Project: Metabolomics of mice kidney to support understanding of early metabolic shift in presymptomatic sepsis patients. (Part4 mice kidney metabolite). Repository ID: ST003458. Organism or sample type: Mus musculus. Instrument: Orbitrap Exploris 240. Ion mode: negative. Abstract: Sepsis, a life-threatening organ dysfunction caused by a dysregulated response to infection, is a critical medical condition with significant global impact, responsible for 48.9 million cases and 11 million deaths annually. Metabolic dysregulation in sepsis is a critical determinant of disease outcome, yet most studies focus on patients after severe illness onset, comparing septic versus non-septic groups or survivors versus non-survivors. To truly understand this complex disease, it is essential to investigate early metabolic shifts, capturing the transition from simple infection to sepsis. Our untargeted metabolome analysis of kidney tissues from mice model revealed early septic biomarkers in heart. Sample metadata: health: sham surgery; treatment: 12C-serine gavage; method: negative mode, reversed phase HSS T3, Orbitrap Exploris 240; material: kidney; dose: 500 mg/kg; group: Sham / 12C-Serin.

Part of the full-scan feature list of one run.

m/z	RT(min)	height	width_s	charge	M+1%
515.823	8.74	1.5e5	4	-	-
222.950	8.74	1.5e5	3	-	-
146.931	8.74	1.3e5	3	-	-
656.715	8.74	1.2e5	4	1	51
163.978	8.74	1.1e5	3	-	-
242.887	8.74	1.1e5	10	-	-
498.784	8.74	1.1e5	3	-	-
122.894	8.74	1.0e5	37	-	-
207.967	8.74	9.9e4	3	-	-
88.933	8.74	9.5e4	3	-	-
207.931	8.74	9.3e4	3	-	-
175.962	8.74	9.2e4	5	-	-
527.808	8.74	8.4e4	2	-	-
525.808	8.74	8.0e4	42	-	-
158.939	8.74	7.8e4	4	-	-
350.858	8.74	7.4e4	5	-	-
147.947	8.74	7.3e4	15	-	-
148.919	8.74	6.4e4	71	-	-
114.949	8.74	6.1e4	8	-	-
406.862	8.74	5.5e4	32	-	-
505.801	8.74	5.4e4	18	-	-
207.976	8.74	5.1e4	45	-	-
456.861	8.75	1.3e5	61	-	-
101.934	8.77	3.6e5	131	-	-
388.155	8.77	1.8e5	3	-	-
385.163	8.77	8.2e4	2	-	-
102.932	8.77	6.8e4	4	-	-
136.892	8.77	5.7e4	18	-	-
657.161	8.79	3.7e5	5	-	-
547.205	8.79	3.4e5	6	-	-
548.284	8.79	2.9e5	5	1	24
693.211	8.79	2.7e5	5	1	36
559.176	8.79	1.8e5	6	-	-
725.148	8.79	1.8e5	5	3	108
527.275	8.79	1.6e5	5	-	-
469.264	8.79	1.5e5	5	1	40
553.212	8.79	1.4e5	5	-	-
669.161	8.79	9.7e4	4	-	-
569.306	8.79	9.3e4	3	-	-
570.210	8.79	7.7e4	5	-	-
131.944	8.79	7.6e4	7	-	-
616.272	8.79	7.5e4	5	-	-
217.953	8.79	7.3e4	9	-	-
615.194	8.79	6.2e4	5	-	-
456.304	8.80	4.0e5	3	-	-
421.226	8.80	3.5e5	4	-	-
496.284	8.80	3.4e5	3	-	-
579.218	8.80	3.4e5	5	1	26
132.868	8.80	3.3e5	10	-	-
523.289	8.80	2.7e5	3	-	-
913.585	8.80	2.6e5	4	1	68
134.865	8.80	2.4e5	10	-	-
822.611	8.80	2.3e5	3	-	-
598.239	8.80	2.1e5	3	1	47
737.498	8.80	2.0e5	3	-	-
539.173	8.80	1.8e5	5	-	-
110.976	8.80	1.8e5	5	-	-
403.953	8.80	1.8e5	7	-	-
390.907	8.80	1.6e5	5	-	-
203.087	8.80	1.5e5	4	-	-
530.205	8.80	1.5e5	3	-	-
136.863	8.80	1.4e5	5	-	-
715.200	8.80	1.3e5	5	-	-
620.222	8.80	1.2e5	5	-	-
229.937	8.80	1.2e5	8	-	-
555.239	8.80	1.2e5	3	-	-
572.147	8.80	1.1e5	5	-	-
376.891	8.80	1.1e5	8	-	-
495.267	8.80	9.7e4	4	-	-
945.523	8.80	9.1e4	3	-	-
833.541	8.80	8.9e4	3	-	-
509.236	8.80	8.7e4	3	-	-
611.156	8.80	8.5e4	4	-	-
185.947	8.80	8.5e4	7	-	-
687.194	8.80	6.6e4	5	-	-
189.940	8.80	6.4e4	3	-	-
737.148	8.80	5.7e4	5	-	-
541.263	8.82	3.7e5	5	1	32
537.176	8.82	3.4e5	4	-	-
494.228	8.82	2.3e5	4	1	37
265.148	8.82	2.1e5	3	-	-
565.239	8.82	2.1e5	5	1	34
188.942	8.82	1.9e5	7	-	-
703.167	8.82	1.6e5	5	1	35
561.232	8.82	1.4e5	5	-	-
157.931	8.82	1.3e5	7	-	-
659.162	8.82	1.3e5	4	-	-
255.929	8.82	1.2e5	10	-	-
677.238	8.82	1.1e5	5	-	-
102.828	8.82	9.6e4	3	-	-
203.074	8.82	8.2e4	5	-	-
353.200	8.82	8.1e4	5	-	-
293.179	8.82	7.3e4	5	-	-
248.922	8.82	7.2e4	5	-	-
186.113	8.82	5.4e4	8	-	-
538.166	8.83	3.1e5	6	-	-
624.215	8.83	2.2e5	5	-	-
609.251	8.83	2.2e5	5	-	-
615.268	8.83	2.2e5	6	-	-
501.201	8.83	2.0e5	4	-	-
455.188	8.83	1.5e5	3	-	-
658.163	8.83	1.4e5	5	-	-
560.183	8.83	1.3e5	5	-	-
647.205	8.83	1.1e5	5	-	-
300.920	8.83	1.1e5	8	-	-
695.211	8.83	1.1e5	5	-	-
761.197	8.83	1.1e5	5	-	-
935.512	8.83	9.9e4	3	-	-
793.135	8.83	8.7e4	5	-	-
574.144	8.83	8.5e4	5	-	-
574.225	8.83	7.8e4	5	-	-
633.226	8.83	7.0e4	5	-	-
647.132	8.83	6.7e4	5	-	-
101.981	8.83	6.2e4	8	-	-
755.180	8.83	5.3e4	4	-	-
102.949	8.84	3.9e5	106	-	-
548.196	8.84	2.7e5	7	1	38
394.152	8.84	2.0e5	3	-	-
393.250	8.84	1.5e5	3	-	-
445.149	8.84	1.4e5	3	-	-
377.162	8.84	1.4e5	3	-	-
692.204	8.84	1.1e5	5	-	-
569.206	8.85	1.4e5	7	-	-
385.163	8.85	7.2e4	4	-	-
472.109	8.85	6.4e4	3	-	-
446.161	8.86	1.4e5	3	-	-
436.132	8.86	1.3e5	3	-	-
92.920	8.86	6.6e4	33	-	-
101.941	8.89	3.2e5	7	-	-
223.901	8.89	9.5e4	11	-	-
132.923	8.89	5.9e4	3	-	-
525.986	8.92	6.7e4	3	-	-
544.997	8.94	1.6e5	3	-	-
161.850	8.94	1.4e5	12	-	-
200.859	8.94	1.0e5	9	-	-
511.962	8.94	9.8e4	3	-	-
530.024	8.94	9.6e4	3	-	-
600.007	8.94	9.1e4	3	-	-
513.959	8.94	5.9e4	4	-	-
518.041	8.94	5.7e4	3	-	-
379.156	8.95	3.0e5	7	1	20
230.843	8.95	1.2e5	12	-	-
447.144	8.95	1.1e5	7	1	33
457.099	8.95	1.0e5	6	-	-
525.087	8.95	9.5e4	6	-	-
191.860	8.95	6.7e4	12	-	-
396.146	8.96	9.2e4	8	-	-
593.074	8.96	5.9e4	9	-	-
165.844	8.97	5.4e4	20	-	-
102.949	8.98	3.4e5	45	-	-
661.061	8.98	5.7e4	10	-	-
222.901	8.99	5.4e4	11	-	-
223.902	9.00	9.6e4	10	-	-
489.175	9.04	6.4e4	3	-	-
421.188	9.04	6.3e4	3	-	-
438.178	9.04	5.5e4	4	-	-
408.101	9.06	2.0e5	3	-	-
418.130	9.06	1.5e5	3	-	-
398.072	9.06	9.6e4	3	-	-
482.138	9.07	1.1e5	5	-	-
151.884	9.07	5.6e4	63	-	-
472.109	9.08	4.4e5	5	1	26
393.249	9.08	4.3e5	5	1	23
495.115	9.08	2.3e5	5	1	22
383.220	9.08	6.3e4	4	-	-
455.188	9.08	6.2e4	14	-	-
444.166	9.08	5.7e4	4	-	-
459.138	9.09	2.2e5	4	1	27
514.148	9.09	1.3e5	5	-	-
149.887	9.12	1.2e5	26	-	-
443.332	9.13	3.3e5	3	1	29
532.220	9.13	1.6e5	3	-	-
312.851	9.13	7.2e4	22	-	-
522.192	9.13	7.0e4	4	-	-
542.249	9.14	1.6e5	4	-	-
598.854	9.14	6.3e4	30	-	-
293.179	9.14	5.2e4	11	-	-
506.205	9.15	1.0e5	4	-	-
489.214	9.16	2.1e5	3	-	-
557.202	9.16	1.5e5	3	-	-
567.157	9.16	5.1e4	3	-	-
271.228	9.18	5.9e4	6	-	-
216.883	9.20	5.3e4	87	-	-
416.150	9.21	5.2e4	7	-	-
462.878	9.23	9.8e4	24	-	-
197.963	9.24	1.2e5	28	-	-
709.990	9.25	1.5e5	3	1	30
520.162	9.25	1.1e5	5	-	-
699.962	9.25	8.1e4	3	-	-
510.133	9.25	8.0e4	4	-	-
398.072	9.26	4.2e5	4	1	19
408.101	9.26	2.6e5	4	1	26
373.204	9.26	1.6e5	4	-	-
421.078	9.26	1.2e5	4	-	-
418.129	9.26	1.0e5	5	-	-
430.130	9.26	7.0e4	3	-	-
431.107	9.26	6.7e4	4	-	-
480.103	9.26	6.5e4	4	-	-
259.872	9.27	5.3e4	10	-	-
250.145	9.31	8.7e4	4	-	-
371.291	9.32	7.8e4	3	-	-
622.707	9.32	5.5e4	54	-	-
476.831	9.33	6.4e4	35	-	-
688.752	9.33	5.8e4	31	-	-
284.878	9.35	5.5e4	67	-	-
604.793	9.35	5.4e4	21	-	-
568.269	9.37	6.3e4	3	-	-
361.167	9.39	8.2e4	3	-	-
378.157	9.39	5.1e4	3	-	-
529.305	9.41	2.9e5	4	1	33
544.268	9.41	1.6e5	4	-	-
410.162	9.42	9.5e4	8	-	-
484.163	9.42	6.9e4	9	-	-
607.090	9.42	6.8e4	6	-	-
316.801	9.42	6.0e4	14	-	-
402.867	9.42	5.3e4	61	-	-
393.172	9.43	3.4e5	7	1	19
461.159	9.43	1.6e5	7	-	-
539.102	9.43	9.8e4	7	-	-
471.115	9.43	9.3e4	9	-	-
529.146	9.43	5.2e4	7	-	-
123.902	9.44	2.1e5	56	-	-
207.931	9.44	6.2e4	66	-	-
132.923	9.44	5.2e4	37	-	-
223.902	9.45	1.2e5	35	-	-
656.715	9.45	1.1e5	7	-	-
219.951	9.45	1.1e5	16	-	-
492.195	9.45	8.8e4	9	-	-
482.166	9.46	8.7e4	10	-	-
175.962	9.46	5.2e4	22	-	-
573.332	9.47	2.3e5	4	1	33
617.358	9.52	1.5e5	4	1	23
219.951	9.54	8.4e4	6	-	-
666.060	9.55	5.2e4	11	-	-
661.384	9.57	9.4e4	3	-	-
223.901	9.70	8.4e4	5	-	-
223.901	9.76	9.4e4	6	-	-
219.951	9.78	1.1e5	30	-	-
115.921	9.84	3.9e5	5	-	-
200.859	9.84	3.0e5	3	-	-
98.939	9.84	2.8e5	3	-	-
102.932	9.84	1.3e5	3	-	-
223.901	9.84	9.9e4	10	-	-
142.929	9.84	8.3e4	6	-	-
143.914	9.84	6.5e4	6	-	-
225.799	9.84	6.5e4	15	-	-
116.921	9.84	5.5e4	8	-	-
229.862	9.84	5.2e4	12	-	-
596.010	9.99	2.5e5	4	1	52
619.016	9.99	6.2e4	3	-	-
622.761	9.99	5.2e4	27	-	-
475.175	10.00	5.6e4	10	-	-
407.187	10.01	1.5e5	5	1	25
524.279	10.01	1.1e5	3	-	-
588.331	10.02	4.3e5	4	1	31
223.901	10.04	1.2e5	14	-	-
299.096	10.04	6.5e4	4	-	-
500.279	10.05	2.5e5	5	1	24
341.076	10.05	1.4e5	4	-	-
318.070	10.05	7.9e4	3	-	-
390.098	10.05	6.3e4	3	-	-
292.869	10.08	6.6e4	10	-	-
162.893	10.08	5.4e4	43	-	-
219.951	10.22	9.1e4	18	-	-
381.232	10.23	3.3e5	5	1	25
340.203	10.23	1.5e5	4	-	-
407.188	10.23	6.0e4	5	-	-
222.841	10.26	5.6e4	22	-	-
657.749	10.29	5.3e4	186	-	-
462.878	10.30	8.5e4	38	-	-
220.896	10.33	6.7e4	14	-	-
189.858	10.33	5.7e4	76	-	-
219.951	10.34	1.0e5	13	-	-
411.881	10.38	5.6e4	53	-	-
119.908	10.42	3.7e5	82	-	-
171.947	10.42	8.7e4	16	-	-
197.924	10.42	6.9e4	5	-	-
425.258	10.44	1.6e5	5	-	-
271.893	10.49	5.8e4	108	-	-
175.962	10.50	5.2e4	10	-	-
223.901	10.52	1.1e5	28	-	-
199.851	10.53	8.1e4	5	-	-
136.892	10.53	7.9e4	5	-	-
229.862	10.53	6.0e4	14	-	-
219.951	10.57	1.0e5	9	-	-
469.284	10.58	1.1e5	5	1	35
223.901	10.58	9.1e4	3	-	-
191.932	10.60	5.1e4	63	-	-
200.859	10.61	3.8e5	3	-	-
132.923	10.61	6.7e4	22	-	-
624.754	10.63	5.3e4	10	-	-
436.132	10.64	8.7e4	7	-	-
428.101	10.64	5.9e4	6	-	-
426.103	10.66	9.7e4	5	-	-
175.962	10.66	5.3e4	22	-	-
223.902	10.67	1.2e5	15	-	-
219.951	10.70	1.1e5	20	-	-
513.310	10.70	7.2e4	5	-	-
304.909	10.71	1.1e5	78	-	-
321.211	10.76	7.3e4	5	-	-
557.337	10.82	6.1e4	5	-	-
327.831	10.85	5.3e4	20	-	-
102.934	10.91	9.7e4	147	-	-
86.947	10.94	6.0e4	20	-	-
507.876	10.94	5.3e4	125	-	-
223.901	10.95	9.9e4	13	-	-
219.845	11.03	5.1e4	32	-	-
223.901	11.04	1.0e5	10	-	-
349.866	11.04	5.1e4	20	-	-
219.951	11.07	1.2e5	25	-	-
566.347	11.08	8.0e4	7	-	-
131.935	11.10	5.1e4	14	-	-
462.878	11.15	7.3e4	13	-	-
212.921	11.17	5.1e4	32	-	-
223.901	11.28	1.2e5	20	-	-
126.874	11.30	5.4e4	145	-	-
353.849	11.40	5.6e4	32	-	-
462.878	11.44	9.1e4	9	-	-
304.914	11.44	5.1e4	3	-	-
529.802	11.49	4.2e5	3	-	-
183.856	11.49	2.2e5	3	-	-
338.874	11.49	2.0e5	3	-	-
241.914	11.49	1.8e5	3	-	-
201.867	11.49	1.8e5	3	-	-
199.851	11.49	1.4e5	5	-	-
235.827	11.49	1.4e5	3	-	-
312.836	11.49	1.2e5	4	-	-
527.807	11.49	8.1e4	4	-	-
597.790	11.49	7.5e4	7	-	-
229.862	11.49	7.2e4	5	-	-
197.924	11.49	6.8e4	7	-	-
227.796	11.49	6.4e4	3	-	-
561.865	11.49	6.3e4	4	-	-
175.962	11.51	5.8e4	24	-	-
554.719	11.52	6.4e4	66	-	-
223.902	11.54	1.1e5	26	-	-
119.908	11.55	3.6e5	60	-	-
212.911	11.55	3.0e5	3	-	-
338.874	11.55	2.0e5	3	-	-
515.823	11.55	1.7e5	3	-	-
259.872	11.55	9.9e4	3	-	-
102.932	11.55	8.9e4	3	-	-
350.858	11.55	8.5e4	3	-	-
262.858	11.55	6.9e4	4	-	-
176.875	11.67	6.0e4	43	-	-
120.908	11.67	5.1e4	10	-	-
680.057	11.75	1.0e5	5	1	59
212.921	11.75	5.4e4	13	-	-
670.029	11.76	7.2e4	5	1	63
325.833	11.82	5.3e4	22	-	-
223.901	11.86	1.1e5	9	-	-
212.911	11.94	3.0e5	3	-	-
235.827	11.94	1.4e5	3	-	-
219.951	11.94	1.3e5	58	-	-
201.867	11.94	1.2e5	3	-	-
199.851	11.94	1.1e5	3	-	-
229.862	11.94	7.6e4	9	-	-
197.924	11.94	6.2e4	15	-	-
561.865	11.94	5.1e4	24	-	-
223.902	12.00	1.1e5	10	-	-
175.962	12.00	6.5e4	6	-	-
304.915	12.01	5.2e4	19	-	-
356.130	12.04	6.8e4	5	-	-
175.961	12.13	5.1e4	6	-	-
462.878	12.16	7.8e4	13	-	-
219.951	12.29	1.2e5	20	-	-
212.921	12.29	5.5e4	42	-	-
223.901	12.33	1.3e5	20	-	-
191.932	12.35	5.1e4	62	-	-
470.838	12.38	6.3e4	35	-	-
223.901	12.39	1.1e5	4	-	-
456.132	12.40	5.1e4	9	-	-
464.164	12.41	1.7e5	6	1	27
474.192	12.42	1.1e5	7	1	28
454.135	12.42	7.7e4	7	-	-
487.170	12.42	5.1e4	7	-	-
222.841	12.44	5.7e4	37	-	-
223.901	12.50	1.0e5	5	-	-
219.951	12.55	1.4e5	9	-	-
656.715	12.55	1.3e5	32	-	-
175.961	12.55	5.6e4	22	-	-
304.914	12.56	5.7e4	19	-	-
175.961	12.61	5.1e4	9	-	-
219.951	12.66	8.9e4	7	-	-
223.902	12.70	1.2e5	14	-	-
219.951	12.70	8.0e4	3	-	-
200.859	12.77	4.1e5	3	-	-
241.914	12.77	1.6e5	4	-	-
312.836	12.77	1.5e5	3	-	-
201.867	12.77	1.3e5	3	-	-
102.932	12.77	1.1e5	3	-	-
225.799	12.77	9.7e4	3	-	-
227.796	12.77	8.0e4	6	-	-
297.864	12.77	6.0e4	8	-	-
660.710	12.77	5.7e4	5	-	-
229.862	12.77	5.6e4	10	-	-
197.924	12.77	5.4e4	25	-	-
219.951	12.78	1.2e5	36	-	-
223.901	12.78	1.1e5	5	-	-
349.836	12.81	1.5e5	239	-	-
